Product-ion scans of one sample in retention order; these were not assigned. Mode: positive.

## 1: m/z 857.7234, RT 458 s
184.074:24 185.074:4 758.567:10 762.516:3 799.664:100 813.670:3 857.714:45

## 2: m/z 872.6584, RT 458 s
184.073:20 185.076:2 813.688:8 814.622:3 814.684:100 872.651:45

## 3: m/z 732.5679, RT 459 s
184.073:7 308.295:2 309.303:1 339.289:8 340.292:13 341.295:8 368.323:1 392.292:4 393.294:7 394.299:5 450.327:1 463.300:1 464.315:1 589.556:1 590.552:2 591.565:14 714.547:1 714.582:1 732.574:100

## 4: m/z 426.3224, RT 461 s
86.102:1 100.115:2 118.924:1 118.933:1 136.929:1 162.948:14 166.063:1 184.074:3 222.018:2 222.030:2 264.271:10 285.192:1 285.693:1 367.194:1 383.177:1 404.315:1 415.978:1 415.988:1 417.318:17 426.320:100

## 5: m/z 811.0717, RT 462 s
86.096:3 146.980:6 184.073:31 587.589:3 605.622:3 626.586:28 627.588:80 750.576:24 751.581:100 752.584:10 776.580:4 776.597:3

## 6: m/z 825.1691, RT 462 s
184.074:57 185.074:3 612.601:2 630.624:6 652.598:13 653.610:12 766.561:3 766.572:2 776.593:29 777.593:22 795.624:3 809.653:2 812.595:2 813.684:79 814.687:100 819.651:3 825.167:48

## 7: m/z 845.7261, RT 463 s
184.073:18 787.666:100 845.716:23

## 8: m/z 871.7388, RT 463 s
184.073:17 813.682:100 871.732:17

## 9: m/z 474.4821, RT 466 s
89.061:6 107.070:27 162.945:5 184.076:2 222.019:3 236.234:2 275.258:10 289.273:10 391.202:5 404.306:3 404.809:5 405.307:21 413.311:12 413.812:28 414.277:2 414.314:100 426.323:2 439.386:3 444.337:3 444.816:2 457.463:18

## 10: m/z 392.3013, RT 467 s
57.073:2 71.087:3 113.132:2 149.023:100 150.027:48 167.033:13 168.037:6 262.154:2 271.940:2 279.160:4 280.163:8

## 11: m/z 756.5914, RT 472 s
184.073:4 322.349:1 335.324:1 337.273:27 339.290:1 418.307:1 420.324:14 460.281:2 615.574:9 738.580:2 756.584:100

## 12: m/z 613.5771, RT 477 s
313.274:22 314.277:23 339.290:19 340.292:26 578.522:100 596.531:7

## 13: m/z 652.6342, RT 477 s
59.063:7 99.081:1 252.259:1 263.238:2 264.271:2 268.300:1 337.272:12 339.298:2 353.282:4 355.320:17 491.407:2 535.535:2 552.538:1 553.570:4 576.557:1 616.600:3 617.550:15 634.614:12 635.542:2 652.633:100

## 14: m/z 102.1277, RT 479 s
57.074:1 58.069:16 60.048:50 60.084:16 72.084:4 74.098:13 102.129:100

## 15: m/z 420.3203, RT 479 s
86.098:4 93.074:2 109.103:1 118.923:3 136.932:1 149.026:1 162.945:16 184.070:2 222.024:3 250.255:4 252.989:1 264.267:10 293.176:2 309.058:2 313.001:2 319.172:1 321.208:4 325.039:6 325.052:2 383.176:1 411.313:23 420.322:100

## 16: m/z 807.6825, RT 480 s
184.073:5 185.076:1 359.259:1 360.262:1 387.290:1 388.293:1 420.319:1 449.354:1 594.609:1 618.619:1 624.571:1 624.626:6 666.590:2 748.513:1 748.614:21 790.540:1 807.690:100

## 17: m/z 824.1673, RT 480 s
618.614:2 640.599:65 641.600:8 764.595:100 765.595:22 824.164:11

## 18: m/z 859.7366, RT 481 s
184.074:18 760.586:2 801.684:100 859.725:26

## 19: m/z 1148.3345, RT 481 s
281.060:24 355.071:75 356.065:18 357.070:68 371.098:72 372.120:23 373.095:9 429.101:20 430.082:22 430.099:10 431.080:15 445.128:10 446.131:29 447.118:35 503.117:8 505.087:16 520.136:22 824.661:62 825.661:14 1113.278:100 1113.309:23 1113.344:16

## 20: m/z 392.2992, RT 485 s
57.073:2 71.088:3 113.136:3 149.024:100 150.027:54 167.034:16 168.037:8 261.150:3 262.152:3 271.937:3 279.160:5 280.162:7 309.189:3

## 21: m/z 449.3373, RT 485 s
59.063:48 59.086:4 100.109:4 127.088:2 350.336:8 366.176:5 407.281:2 419.312:2 419.804:2 420.328:7 449.337:100

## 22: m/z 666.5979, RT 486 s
100.113:7 263.240:1 311.291:2 337.274:1 339.291:2 340.295:1 365.305:1 366.306:3 367.316:3 368.329:1 369.346:1 567.592:3 579.593:1 603.586:2 607.568:1 621.614:1 629.540:1 630.615:2 631.554:17 648.626:10 649.562:5 666.593:100

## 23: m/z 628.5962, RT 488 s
262.252:15 264.268:9 280.262:2 314.277:2 329.300:4 340.289:2 341.293:1 355.064:1 355.283:1 369.340:1 383.302:1 383.317:1 411.347:16 439.379:17 467.399:2 593.516:1 593.549:10 598.575:2 610.590:7 610.612:1 611.536:1 628.598:100

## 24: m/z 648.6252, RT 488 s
60.045:1 100.113:1 250.250:1 252.273:1 262.251:2 263.236:1 263.255:2 264.266:6 265.270:1 265.285:1 266.277:1 280.263:10 282.280:1 298.279:1 368.369:1 368.400:1 410.401:1 612.616:3 618.623:4 630.613:29 646.546:1 648.624:100

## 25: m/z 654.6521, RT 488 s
59.063:14 184.078:1 189.025:4 262.244:1 282.279:2 591.574:16 591.602:7 619.559:5 637.575:3 654.644:100

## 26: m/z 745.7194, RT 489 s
184.070:8 262.253:13 264.267:8 604.551:7 610.577:5 610.612:6 628.599:100 646.613:35 745.714:38

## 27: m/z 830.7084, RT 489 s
184.072:31 185.076:4 264.266:4 265.272:5 620.619:4 630.617:4 631.618:6 632.620:19 634.646:2 648.629:4 649.630:7 650.635:52 668.653:73 764.599:3 771.483:3 772.588:3 778.605:6 812.683:100 821.721:2 822.706:5 823.661:12 823.707:4

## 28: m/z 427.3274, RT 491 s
81.073:1 86.095:1 93.069:1 100.113:2 104.110:1 118.923:2 162.945:11 184.079:1 185.113:1 222.015:3 222.030:2 264.269:11 286.203:1 286.694:1 295.202:1 376.386:3 412.324:1 418.323:24 418.353:1 427.328:100

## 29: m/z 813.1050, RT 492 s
86.098:4 125.002:3 166.055:4 184.072:100 185.074:9 264.263:5 278.286:3 627.543:4 632.647:6 751.593:4 778.592:23 787.559:7 787.664:17 788.591:4 788.631:4 794.679:3 794.703:10 795.676:7 808.664:2

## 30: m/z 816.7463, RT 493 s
86.098:2 125.000:7 184.073:100 185.076:42 758.568:3 798.692:23 814.096:10

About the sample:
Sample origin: Homo sapiens
Run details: clinical group: healthy control; treatment: peak exercise; method: reversed-phase LC-MS, positive mode, QTOF; material: plasma
Study: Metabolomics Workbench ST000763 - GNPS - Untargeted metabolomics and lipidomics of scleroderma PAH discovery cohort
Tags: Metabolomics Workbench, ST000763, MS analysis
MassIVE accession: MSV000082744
